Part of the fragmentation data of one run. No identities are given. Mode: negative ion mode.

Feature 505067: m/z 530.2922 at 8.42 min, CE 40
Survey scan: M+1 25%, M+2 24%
| m/z | rel. int. |
|---|---|
| 168.0373 | 5 |
| 224.0643 | 7 |
| 253.2112 | 27 |
| 254.2135 | 6 |
| 255.2268 | 100 |
| 256.2295 | 20 |

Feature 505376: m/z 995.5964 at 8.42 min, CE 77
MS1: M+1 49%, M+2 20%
| m/z | rel. int. |
|---|---|
| 140.0079 | 8 |
| 196.0334 | 12 |
| 227.1976 | 4 |
| 253.2098 | 6 |
| 255.2278 | 7 |
| 279.2264 | 100 |
| 280.2292 | 23 |

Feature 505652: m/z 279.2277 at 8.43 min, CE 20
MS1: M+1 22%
| m/z | rel. int. |
|---|---|
| 122.0337 | 3 |
| 139.0182 | 2 |
| 142.9877 | 3 |
| 148.9987 | 4 |
| 156.9876 | 5 |
| 166.9884 | 5 |
| 183.1370 | 1 |
| 190.9796 | 2 |
| 205.1901 | 5 |
| 210.9807 | 5 |
| 228.9587 | 2 |
| 240.9472 | 4 |
| 240.9948 | 6 |
| 254.9804 | 2 |
| 260.9483 | 2 |
| 260.9781 | 4 |
| 262.2767 | 1 |
| 271.1933 | 1 |
| 279.2287 | 100 |

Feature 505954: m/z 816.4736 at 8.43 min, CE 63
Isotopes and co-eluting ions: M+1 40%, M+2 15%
| m/z | rel. int. |
|---|---|
| 183.0075 | 10 |
| 265.1416 | 7 |
| 297.1467 | 100 |
| 298.1495 | 20 |
| 299.1448 | 8 |

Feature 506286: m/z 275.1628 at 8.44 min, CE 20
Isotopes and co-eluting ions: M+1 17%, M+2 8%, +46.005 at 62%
| m/z | rel. int. |
|---|---|
| 119.9831 | 50 |
| 121.0583 | 7 |
| 142.9911 | 5 |
| 161.0177 | 7 |
| 178.9854 | 9 |
| 192.9832 | 6 |
| 197.0517 | 4 |
| 199.0264 | 4 |
| 202.9941 | 5 |
| 205.1595 | 15 |
| 214.9847 | 7 |
| 215.0051 | 6 |
| 224.9893 | 4 |
| 228.9846 | 14 |
| 229.9608 | 4 |
| 237.0051 | 7 |
| 246.9930 | 4 |
| 254.9864 | 9 |
| 256.9784 | 8 |
| 260.1057 | 3 |
| 275.1621 | 100 |

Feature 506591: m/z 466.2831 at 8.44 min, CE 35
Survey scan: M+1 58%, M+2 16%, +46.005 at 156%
| m/z | rel. int. |
|---|---|
| 113.0938 | 5 |
| 168.0390 | 5 |
| 224.0645 | 10 |
| 241.2115 | 100 |
| 242.2153 | 22 |
| 331.2196 | 73 |
| 332.2237 | 14 |
| 431.3080 | 11 |

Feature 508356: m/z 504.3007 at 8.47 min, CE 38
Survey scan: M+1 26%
| m/z | rel. int. |
|---|---|
| 152.9888 | 5 |
| 168.0399 | 4 |
| 224.0636 | 10 |
| 279.2274 | 100 |
| 280.2306 | 29 |

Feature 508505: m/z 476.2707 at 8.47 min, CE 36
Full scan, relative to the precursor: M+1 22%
| m/z | rel. int. |
|---|---|
| 140.0089 | 9 |
| 152.9924 | 7 |
| 196.0328 | 9 |
| 214.0434 | 4 |
| 253.2114 | 40 |
| 255.2279 | 23 |
| 279.2268 | 100 |
| 280.2301 | 22 |
| 281.2377 | 4 |

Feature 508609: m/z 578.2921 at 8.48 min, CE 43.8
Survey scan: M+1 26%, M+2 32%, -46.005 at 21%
| m/z | rel. int. |
|---|---|
| 112.9826 | 4 |
| 152.9914 | 13 |
| 168.0217 | 5 |
| 168.0393 | 9 |
| 224.0645 | 34 |
| 242.0729 | 7 |
| 259.2384 | 7 |
| 260.2388 | 5 |
| 303.2271 | 100 |
| 304.2292 | 18 |

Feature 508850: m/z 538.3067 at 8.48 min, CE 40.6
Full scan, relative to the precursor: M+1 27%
| m/z | rel. int. |
|---|---|
| 168.0380 | 5 |
| 224.0645 | 9 |
| 253.2118 | 37 |
| 254.2151 | 8 |
| 255.2281 | 100 |
| 256.2314 | 16 |

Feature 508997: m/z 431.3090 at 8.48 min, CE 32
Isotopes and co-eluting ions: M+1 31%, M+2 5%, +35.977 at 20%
| m/z | rel. int. |
|---|---|
| 138.0209 | 7 |
| 152.9914 | 6 |
| 331.2215 | 100 |
| 332.2252 | 33 |
| 333.2277 | 4 |
| 431.3077 | 9 |

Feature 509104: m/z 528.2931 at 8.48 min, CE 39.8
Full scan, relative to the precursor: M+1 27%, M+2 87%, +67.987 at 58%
| m/z | rel. int. |
|---|---|
| 168.0375 | 6 |
| 224.0654 | 16 |
| 242.0750 | 6 |
| 253.2120 | 50 |
| 254.2153 | 9 |
| 255.2275 | 100 |
| 256.2305 | 15 |
| 303.2265 | 8 |

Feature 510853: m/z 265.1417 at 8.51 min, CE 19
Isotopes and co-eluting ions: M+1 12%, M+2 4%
| m/z | rel. int. |
|---|---|
| 114.0288 | 1 |
| 265.1427 | 100 |

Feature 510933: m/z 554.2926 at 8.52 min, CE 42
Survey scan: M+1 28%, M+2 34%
| m/z | rel. int. |
|---|---|
| 168.0382 | 6 |
| 224.0642 | 7 |
| 279.2285 | 100 |
| 280.2298 | 22 |

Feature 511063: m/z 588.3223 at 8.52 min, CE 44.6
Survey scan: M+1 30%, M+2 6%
| m/z | rel. int. |
|---|---|
| 119.0810 | 5 |
| 124.0799 | 8 |
| 152.9912 | 12 |
| 168.0362 | 24 |
| 177.0859 | 4 |
| 183.1378 | 6 |
| 205.1091 | 5 |
| 224.0648 | 29 |
| 242.0742 | 13 |
| 303.2267 | 100 |
| 304.2280 | 26 |
| 305.2464 | 7 |
| 314.0006 | 5 |
| 326.9724 | 5 |
| 358.9937 | 4 |

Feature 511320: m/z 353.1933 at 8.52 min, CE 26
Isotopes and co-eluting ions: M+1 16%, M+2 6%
| m/z | rel. int. |
|---|---|
| 122.9610 | 2 |
| 122.9689 | 2 |
| 140.9824 | 1 |
| 141.1150 | 1 |
| 143.1118 | 2 |
| 158.9525 | 3 |
| 166.9878 | 1 |
| 182.9999 | 2 |
| 190.9796 | 2 |
| 210.9841 | 1 |
| 216.9866 | 1 |
| 218.9709 | 3 |
| 227.2019 | 1 |
| 230.9972 | 1 |
| 245.9816 | 1 |
| 263.0214 | 1 |
| 264.9905 | 1 |
| 266.9809 | 3 |
| 268.9789 | 1 |
| 276.1061 | 2 |
| 277.9902 | 1 |
| 287.9720 | 1 |
| 294.9887 | 2 |
| 308.2525 | 3 |
| 309.1701 | 1 |
| 314.9771 | 3 |
| 339.8916 | 2 |
| 353.1932 | 100 |

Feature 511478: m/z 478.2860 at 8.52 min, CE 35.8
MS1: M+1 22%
| m/z | rel. int. |
|---|---|
| 224.0639 | 10 |
| 253.2121 | 24 |
| 255.2276 | 100 |
| 256.2314 | 16 |

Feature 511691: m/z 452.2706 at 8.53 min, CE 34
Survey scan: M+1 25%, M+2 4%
| m/z | rel. int. |
|---|---|
| 152.9925 | 7 |
| 196.0329 | 6 |
| 227.1939 | 11 |
| 255.2267 | 100 |
| 256.2310 | 15 |
| 435.3017 | 4 |

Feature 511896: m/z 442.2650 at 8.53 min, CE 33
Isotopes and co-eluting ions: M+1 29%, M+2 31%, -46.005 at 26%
| m/z | rel. int. |
|---|---|
| 115.0349 | 43 |
| 122.9727 | 78 |
| 123.9942 | 40 |
| 127.0336 | 62 |
| 127.0485 | 59 |
| 146.0888 | 39 |
| 179.0322 | 44 |
| 259.2348 | 44 |
| 270.7979 | 60 |
| 278.9957 | 35 |
| 303.1941 | 35 |
| 303.2173 | 36 |
| 331.2207 | 48 |
| 341.2609 | 51 |
| 342.9735 | 35 |
| 353.9520 | 45 |
| 369.2334 | 100 |
| 370.2708 | 67 |
| 382.9739 | 47 |
| 393.9971 | 36 |
| 397.2644 | 58 |
| 398.2650 | 76 |
| 398.2867 | 67 |
| 400.2831 | 39 |
| 402.3469 | 49 |
| 404.9985 | 54 |
| 406.2887 | 35 |
| 427.9589 | 40 |

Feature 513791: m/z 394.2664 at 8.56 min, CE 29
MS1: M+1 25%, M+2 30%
| m/z | rel. int. |
|---|---|
| 107.0484 | 39 |
| 109.9681 | 49 |
| 122.9743 | 100 |
| 123.0765 | 90 |
| 148.0494 | 52 |
| 164.9787 | 42 |
| 176.1412 | 68 |
| 188.9113 | 45 |
| 237.2242 | 56 |
| 254.2294 | 54 |
| 255.2154 | 57 |
| 262.9821 | 52 |
| 267.1772 | 49 |
| 276.9809 | 58 |
| 277.2128 | 53 |
| 304.9992 | 40 |
| 309.1838 | 56 |
| 310.2670 | 55 |
| 311.2184 | 74 |
| 316.2698 | 56 |
| 325.2058 | 92 |
| 351.2456 | 66 |
| 352.2764 | 59 |
| 354.9674 | 72 |
| 355.9982 | 65 |
| 356.9710 | 95 |
| 369.1922 | 50 |
| 376.9743 | 72 |

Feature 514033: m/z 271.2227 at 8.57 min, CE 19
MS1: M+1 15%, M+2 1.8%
| m/z | rel. int. |
|---|---|
| 186.9972 | 6 |
| 210.9902 | 4 |
| 223.2002 | 10 |
| 224.1997 | 4 |
| 225.1763 | 6 |
| 225.2167 | 100 |
| 226.2194 | 24 |
| 232.9763 | 5 |
| 233.9872 | 8 |
| 241.2154 | 6 |
| 271.2222 | 41 |

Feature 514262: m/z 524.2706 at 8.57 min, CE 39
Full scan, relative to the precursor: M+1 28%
| m/z | rel. int. |
|---|---|
| 121.0980 | 5 |
| 125.0939 | 4 |
| 140.0073 | 13 |
| 152.9915 | 21 |
| 153.9882 | 5 |
| 163.0734 | 5 |
| 168.0390 | 19 |
| 180.9842 | 4 |
| 193.0296 | 5 |
| 196.0342 | 23 |
| 214.0106 | 4 |
| 214.0447 | 14 |
| 224.0645 | 39 |
| 228.7462 | 5 |
| 241.2119 | 100 |
| 242.0787 | 5 |
| 242.1803 | 5 |
| 242.2169 | 25 |
| 253.2119 | 82 |
| 256.2259 | 8 |
| 259.2412 | 5 |
| 303.2267 | 41 |
| 308.9694 | 7 |

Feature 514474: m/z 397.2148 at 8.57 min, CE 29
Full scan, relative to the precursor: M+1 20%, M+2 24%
| m/z | rel. int. |
|---|---|
| 122.9736 | 8 |
| 124.9617 | 1 |
| 125.9804 | 4 |
| 143.1160 | 2 |
| 162.1337 | 2 |
| 169.0240 | 3 |
| 190.9748 | 1 |
| 204.9801 | 2 |
| 205.1545 | 3 |
| 211.0189 | 1 |
| 225.1861 | 1 |
| 228.9789 | 3 |
| 250.9791 | 2 |
| 254.1804 | 1 |
| 269.1672 | 2 |
| 279.9545 | 1 |
| 282.1983 | 4 |
| 288.9762 | 1 |
| 297.2145 | 2 |
| 311.0034 | 1 |
| 327.2558 | 1 |
| 328.9807 | 2 |
| 335.2343 | 1 |
| 342.1232 | 2 |
| 353.2997 | 2 |
| 359.9445 | 2 |
| 380.2668 | 1 |
| 397.2176 | 100 |

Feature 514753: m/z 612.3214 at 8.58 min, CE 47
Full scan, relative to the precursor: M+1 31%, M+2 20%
| m/z | rel. int. |
|---|---|
| 122.9778 | 10 |
| 146.9788 | 16 |
| 152.9911 | 66 |
| 168.0396 | 28 |
| 182.0032 | 13 |
| 224.0632 | 59 |
| 229.1912 | 10 |
| 239.1166 | 11 |
| 242.0765 | 18 |
| 253.2157 | 8 |
| 255.1642 | 12 |
| 255.2274 | 100 |
| 256.2157 | 8 |
| 256.2330 | 14 |
| 283.2346 | 13 |
| 307.2591 | 9 |
| 316.0831 | 9 |
| 327.2260 | 19 |
| 327.9801 | 9 |
| 342.9542 | 22 |
| 343.9543 | 17 |
| 353.9716 | 13 |
| 356.9848 | 8 |
| 364.9791 | 22 |
| 390.9840 | 9 |
| 405.8896 | 9 |
| 405.9881 | 9 |
| 432.9774 | 10 |

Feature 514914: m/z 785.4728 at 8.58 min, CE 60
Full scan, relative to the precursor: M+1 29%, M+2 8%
| m/z | rel. int. |
|---|---|
| 265.1427 | 100 |
| 266.1445 | 51 |
| 267.1422 | 10 |

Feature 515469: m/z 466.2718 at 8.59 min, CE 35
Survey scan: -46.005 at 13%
| m/z | rel. int. |
|---|---|
| 127.0722 | 5 |
| 135.0780 | 5 |
| 171.0992 | 4 |
| 206.0431 | 5 |
| 224.0609 | 8 |
| 228.9853 | 6 |
| 241.2110 | 100 |
| 242.2148 | 23 |
| 304.1574 | 7 |
| 331.1769 | 9 |
| 331.2215 | 62 |
| 332.2227 | 17 |
| 332.2457 | 5 |
| 342.9931 | 5 |
| 358.9780 | 10 |
| 387.9936 | 5 |
| 388.9720 | 5 |
| 405.9741 | 4 |
| 409.9689 | 6 |
| 431.3064 | 11 |
| 432.3138 | 5 |
| 433.3320 | 5 |

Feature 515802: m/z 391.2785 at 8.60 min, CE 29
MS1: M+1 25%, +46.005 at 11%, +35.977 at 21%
| m/z | rel. int. |
|---|---|
| 120.0632 | 4 |
| 142.0163 | 5 |
| 164.0810 | 5 |
| 170.0903 | 4 |
| 192.9870 | 5 |
| 223.1634 | 4 |
| 255.2281 | 6 |
| 264.9851 | 13 |
| 276.9809 | 4 |
| 294.9859 | 5 |
| 304.9236 | 8 |
| 304.9910 | 6 |
| 306.9946 | 7 |
| 313.2304 | 7 |
| 314.9743 | 5 |
| 329.2371 | 7 |
| 329.2763 | 8 |
| 330.2807 | 8 |
| 343.2422 | 5 |
| 345.2711 | 16 |
| 347.2383 | 4 |
| 347.2904 | 6 |
| 348.2881 | 7 |
| 350.9774 | 4 |
| 353.9780 | 5 |
| 358.2938 | 4 |
| 373.2849 | 5 |
| 391.2784 | 100 |

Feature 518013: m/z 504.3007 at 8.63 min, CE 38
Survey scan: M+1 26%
| m/z | rel. int. |
|---|---|
| 152.9911 | 4 |
| 168.0391 | 7 |
| 224.0643 | 7 |
| 279.2279 | 100 |
| 280.2297 | 19 |

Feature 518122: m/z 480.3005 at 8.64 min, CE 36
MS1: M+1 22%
| m/z | rel. int. |
|---|---|
| 224.0647 | 8 |
| 255.2282 | 100 |
| 256.2299 | 18 |

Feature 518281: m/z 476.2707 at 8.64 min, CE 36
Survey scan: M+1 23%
| m/z | rel. int. |
|---|---|
| 140.0066 | 7 |
| 152.9905 | 5 |
| 168.0360 | 4 |
| 196.0323 | 7 |
| 224.0638 | 8 |
| 253.2119 | 10 |
| 255.2270 | 100 |
| 279.2276 | 72 |
| 280.2300 | 11 |
| 281.2415 | 12 |

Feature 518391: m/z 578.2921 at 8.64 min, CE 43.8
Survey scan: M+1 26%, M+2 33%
| m/z | rel. int. |
|---|---|
| 123.0785 | 5 |
| 149.1343 | 5 |
| 152.9917 | 9 |
| 159.0753 | 5 |
| 168.0372 | 26 |
| 170.9807 | 5 |
| 173.0932 | 6 |
| 177.1594 | 7 |
| 182.1264 | 7 |
| 182.9719 | 5 |
| 194.0527 | 4 |
| 205.1944 | 9 |
| 211.0415 | 4 |
| 220.9788 | 4 |
| 224.0648 | 90 |
| 231.2088 | 6 |
| 239.1115 | 9 |
| 242.0739 | 13 |
| 259.2376 | 11 |
| 287.1855 | 4 |
| 303.2268 | 100 |
| 304.2307 | 52 |
| 305.2406 | 37 |
| 325.9805 | 5 |
| 326.9800 | 10 |
| 352.9706 | 4 |
| 414.9651 | 6 |
| 540.9716 | 6 |

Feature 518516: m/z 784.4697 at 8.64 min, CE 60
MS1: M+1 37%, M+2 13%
| m/z | rel. int. |
|---|---|
| 265.1422 | 100 |
| 266.1451 | 17 |
| 267.1399 | 5 |

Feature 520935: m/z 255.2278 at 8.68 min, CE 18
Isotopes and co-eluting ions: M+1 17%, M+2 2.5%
| m/z | rel. int. |
|---|---|
| 101.0044 | 5 |
| 104.9905 | 3 |
| 140.9975 | 4 |
| 142.9854 | 2 |
| 176.9724 | 3 |
| 188.9971 | 1 |
| 192.1067 | 5 |
| 192.9818 | 5 |
| 194.9808 | 7 |
| 209.1888 | 5 |
| 211.2018 | 5 |
| 212.2011 | 8 |
| 216.2015 | 5 |
| 217.9817 | 3 |
| 221.8357 | 2 |
| 226.9858 | 1 |
| 228.9859 | 4 |
| 236.9943 | 2 |
| 237.9903 | 6 |
| 255.2263 | 100 |

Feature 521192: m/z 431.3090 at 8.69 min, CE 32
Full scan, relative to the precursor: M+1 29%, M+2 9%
| m/z | rel. int. |
|---|---|
| 130.0835 | 5 |
| 138.0158 | 8 |
| 152.9915 | 94 |
| 153.9937 | 8 |
| 191.1779 | 4 |
| 194.1590 | 5 |
| 313.2127 | 5 |
| 331.2209 | 100 |
| 332.2268 | 44 |
| 340.9713 | 6 |
| 364.9760 | 6 |
| 391.3146 | 5 |
| 431.3034 | 13 |

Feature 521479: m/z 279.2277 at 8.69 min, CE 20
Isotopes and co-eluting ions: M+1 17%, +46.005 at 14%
| m/z | rel. int. |
|---|---|
| 129.9775 | 5 |
| 154.9879 | 6 |
| 159.9856 | 2 |
| 162.9900 | 4 |
| 176.0072 | 6 |
| 194.9755 | 6 |
| 196.1392 | 12 |
| 196.1777 | 1 |
| 204.9748 | 5 |
| 216.9856 | 12 |
| 228.0127 | 9 |
| 231.0025 | 10 |
| 233.1452 | 4 |
| 239.0249 | 3 |
| 241.0243 | 16 |
| 252.9829 | 6 |
| 253.9911 | 6 |
| 260.0011 | 8 |
| 260.9748 | 8 |
| 262.9821 | 5 |
| 279.2279 | 100 |

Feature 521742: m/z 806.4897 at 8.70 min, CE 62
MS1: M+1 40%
| m/z | rel. int. |
|---|---|
| 183.0069 | 9 |
| 184.0138 | 4 |
| 265.1416 | 31 |
| 311.1623 | 100 |
| 312.1658 | 20 |
| 313.1639 | 6 |

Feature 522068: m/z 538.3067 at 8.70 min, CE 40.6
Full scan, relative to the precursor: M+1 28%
| m/z | rel. int. |
|---|---|
| 224.0645 | 7 |
| 255.2285 | 100 |
| 256.2307 | 16 |

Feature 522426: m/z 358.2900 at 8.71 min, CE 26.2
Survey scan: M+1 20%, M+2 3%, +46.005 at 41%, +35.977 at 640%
| m/z | rel. int. |
|---|---|
| 112.9716 | 7 |
| 120.0627 | 56 |
| 130.9880 | 9 |
| 164.9877 | 8 |
| 177.0001 | 12 |
| 196.9933 | 6 |
| 203.1340 | 8 |
| 217.1189 | 6 |
| 230.1212 | 6 |
| 237.1864 | 6 |
| 237.2172 | 7 |
| 252.9827 | 7 |
| 254.2455 | 16 |
| 255.2260 | 100 |
| 256.2318 | 34 |
| 269.2372 | 11 |
| 290.9724 | 6 |
| 292.2574 | 10 |
| 308.2539 | 10 |
| 310.2316 | 6 |
| 310.2678 | 46 |
| 311.2656 | 6 |
| 318.9691 | 6 |
| 339.0200 | 6 |
| 340.9769 | 11 |
| 342.9601 | 15 |
| 343.2305 | 7 |
| 343.9169 | 6 |

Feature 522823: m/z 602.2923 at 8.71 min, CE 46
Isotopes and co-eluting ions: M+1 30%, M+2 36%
| m/z | rel. int. |
|---|---|
| 152.9898 | 30 |
| 167.0979 | 25 |
| 168.0388 | 43 |
| 180.9798 | 19 |
| 224.0634 | 100 |
| 226.2133 | 19 |
| 228.9851 | 24 |
| 230.1928 | 18 |
| 240.9844 | 24 |
| 242.0771 | 54 |
| 242.9823 | 28 |
| 255.0033 | 29 |
| 266.9726 | 36 |
| 283.2320 | 30 |
| 295.2250 | 22 |
| 296.9924 | 21 |
| 308.0025 | 26 |
| 310.9917 | 20 |
| 324.9860 | 17 |
| 329.2426 | 23 |
| 346.9894 | 20 |
| 370.9674 | 17 |
| 377.9773 | 26 |
| 390.9747 | 20 |
| 393.9939 | 26 |
| 440.9636 | 20 |
| 464.9555 | 22 |
| 502.9644 | 27 |

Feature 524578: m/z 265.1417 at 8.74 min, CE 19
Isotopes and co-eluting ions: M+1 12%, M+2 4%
| m/z | rel. int. |
|---|---|
| 109.9646 | 2 |
| 123.9825 | 1 |
| 152.9983 | 1 |
| 165.0145 | 1 |
| 176.9879 | 1 |
| 265.1427 | 100 |

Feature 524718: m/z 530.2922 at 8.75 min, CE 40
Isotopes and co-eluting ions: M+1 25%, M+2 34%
| m/z | rel. int. |
|---|---|
| 224.0649 | 9 |
| 255.2288 | 100 |
| 256.2315 | 18 |

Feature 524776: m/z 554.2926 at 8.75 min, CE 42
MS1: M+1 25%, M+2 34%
| m/z | rel. int. |
|---|---|
| 224.0650 | 8 |
| 279.2280 | 100 |
| 280.2317 | 22 |
| 281.2406 | 9 |

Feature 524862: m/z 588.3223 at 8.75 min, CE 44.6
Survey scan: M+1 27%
| m/z | rel. int. |
|---|---|
| 104.9727 | 9 |
| 122.9825 | 4 |
| 125.0589 | 9 |
| 151.1442 | 4 |
| 152.9918 | 46 |
| 167.0931 | 5 |
| 168.0401 | 31 |
| 171.0057 | 5 |
| 177.0898 | 8 |
| 194.9750 | 4 |
| 224.0630 | 32 |
| 228.9924 | 5 |
| 231.2077 | 5 |
| 242.0730 | 23 |
| 243.0795 | 4 |
| 259.2406 | 8 |
| 303.2268 | 100 |
| 304.2295 | 47 |
| 305.2405 | 67 |
| 306.2317 | 8 |
| 306.2448 | 8 |
| 314.9834 | 5 |
| 326.9661 | 5 |
| 366.9933 | 6 |

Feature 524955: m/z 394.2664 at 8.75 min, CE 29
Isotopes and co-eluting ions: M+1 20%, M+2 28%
| m/z | rel. int. |
|---|---|
| 101.0543 | 37 |
| 113.0234 | 34 |
| 125.8546 | 23 |
| 143.1152 | 100 |
| 167.0036 | 20 |
| 167.0829 | 38 |
| 183.1680 | 22 |
| 237.1927 | 39 |
| 255.2251 | 20 |
| 256.2025 | 33 |
| 306.9825 | 31 |
| 307.1591 | 28 |
| 308.3013 | 25 |
| 314.9810 | 81 |
| 318.9752 | 37 |
| 328.9780 | 52 |
| 335.2853 | 22 |
| 337.1371 | 20 |
| 337.9813 | 37 |
| 339.1574 | 19 |
| 351.2054 | 25 |
| 351.2837 | 20 |
| 353.2050 | 36 |
| 355.9725 | 23 |
| 367.2144 | 28 |
| 379.2215 | 20 |
| 379.3224 | 28 |
| 381.1021 | 29 |

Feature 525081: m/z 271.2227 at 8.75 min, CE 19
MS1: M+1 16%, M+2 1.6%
| m/z | rel. int. |
|---|---|
| 223.2059 | 8 |
| 225.2177 | 100 |
| 226.2197 | 15 |
| 271.2222 | 40 |

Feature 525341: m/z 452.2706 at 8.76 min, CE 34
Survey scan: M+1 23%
| m/z | rel. int. |
|---|---|
| 140.0065 | 7 |
| 152.9921 | 6 |
| 171.0020 | 4 |
| 196.0333 | 13 |
| 255.2277 | 100 |
| 256.2299 | 25 |

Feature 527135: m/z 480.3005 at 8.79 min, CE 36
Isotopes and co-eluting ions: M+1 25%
| m/z | rel. int. |
|---|---|
| 168.0393 | 5 |
| 224.0624 | 5 |
| 255.2282 | 100 |
| 256.2302 | 15 |

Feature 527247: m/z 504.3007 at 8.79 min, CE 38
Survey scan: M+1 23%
| m/z | rel. int. |
|---|---|
| 152.9929 | 6 |
| 168.0391 | 4 |
| 224.0654 | 13 |
| 279.2273 | 100 |
| 280.2300 | 23 |
| 281.2453 | 8 |

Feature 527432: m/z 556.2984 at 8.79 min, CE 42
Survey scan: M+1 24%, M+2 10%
| m/z | rel. int. |
|---|---|
| 168.0415 | 8 |
| 224.0645 | 7 |
| 279.2281 | 100 |
| 280.2294 | 22 |
| 281.2411 | 48 |
| 282.2450 | 13 |

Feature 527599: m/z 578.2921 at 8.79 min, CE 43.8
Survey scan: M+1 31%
| m/z | rel. int. |
|---|---|
| 107.0833 | 5 |
| 109.0637 | 9 |
| 126.0346 | 5 |
| 140.0378 | 5 |
| 143.0409 | 5 |
| 152.9923 | 16 |
| 154.9824 | 7 |
| 164.0810 | 4 |
| 168.0385 | 27 |
| 192.1771 | 6 |
| 192.9828 | 12 |
| 201.0007 | 5 |
| 205.1908 | 7 |
| 211.0454 | 8 |
| 224.0643 | 73 |
| 225.0706 | 5 |
| 231.2065 | 7 |
| 241.1188 | 5 |
| 242.0751 | 12 |
| 259.2367 | 18 |
| 267.0695 | 6 |
| 303.1816 | 5 |
| 303.2259 | 100 |
| 304.2300 | 38 |
| 305.2423 | 97 |
| 306.2452 | 28 |
| 394.9638 | 4 |
| 478.9867 | 5 |

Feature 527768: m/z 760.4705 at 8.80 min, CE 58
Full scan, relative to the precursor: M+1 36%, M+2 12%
| m/z | rel. int. |
|---|---|
| 265.1420 | 100 |
| 266.1459 | 14 |
| 267.1418 | 5 |

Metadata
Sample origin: Homo sapiens
Mass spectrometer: Agilent 6550 QTOF
Method: RPLC negative mode
Material: follicular fluid
This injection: sample source: Follicular fluid; fertility status: Control
Project: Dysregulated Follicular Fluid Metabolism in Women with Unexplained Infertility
